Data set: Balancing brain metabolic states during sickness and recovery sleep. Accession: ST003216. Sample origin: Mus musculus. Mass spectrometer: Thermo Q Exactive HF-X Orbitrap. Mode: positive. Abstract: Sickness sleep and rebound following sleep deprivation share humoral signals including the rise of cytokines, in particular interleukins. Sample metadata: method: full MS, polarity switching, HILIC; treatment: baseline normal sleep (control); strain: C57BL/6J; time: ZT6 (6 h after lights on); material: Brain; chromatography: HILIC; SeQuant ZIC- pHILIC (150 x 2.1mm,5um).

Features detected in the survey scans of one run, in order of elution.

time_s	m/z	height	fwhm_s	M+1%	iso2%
448	193.0018	1.2e5	60	-	-
448	137.0961	1.2e5	22	-	-
449	135.1015	2.7e6	10	-	-
449	212.1208	8.1e5	20	-	-
449	104.0683	2.0e5	11	-	-
449	133.1011	1.8e5	68	-	-
449	174.9821	1.7e5	14	-	-
449	110.0600	1.4e5	9	-	-
451	199.0365	2.2e6	9	-	-
451	105.0739	1.2e6	140	-	-
451	302.0995	3.9e5	9	-	-
451	104.0791	2.3e5	8	-	-
451	216.0631	1.2e5	7	-	-
452	176.9712	1.6e6	41	-	-
452	212.1187	8.0e5	6	-	-
452	83.0603	7.5e5	101	-	-
452	221.0185	3.0e5	10	-	-
452	277.0136	1.8e5	7	-	-
452	261.1205	1.2e5	19	-	-
454	212.0846	2.7e5	28	-	-
454	104.0618	2.5e5	26	-	-
455	425.1781	1.3e5	32	-	-
456	195.1227	3.0e5	10	-	-
456	469.9376	2.2e5	17	-	-
456	306.1809	1.2e5	51	-	-
457	194.1175	9.6e5	101	-	-
458	135.1015	2.5e6	10	-	-
458	212.1185	7.7e5	6	-	-
458	222.1124	2.0e5	58	-	-
459	191.1050	3.4e6	5	-	-
459	185.0912	3.1e6	5	-	-
459	225.1312	3.4e5	87	-	-
459	212.1118	2.3e5	34	-	-
459	137.0249	1.6e5	27	-	-
459	192.1228	1.5e5	20	-	-
460	184.1073	3.6e5	11	-	-
460	331.0017	2.0e5	213	-	-
460	145.0859	1.7e5	7	-	-
460	330.1695	1.6e5	236	-	-
460	121.0647	1.3e5	22	-	-
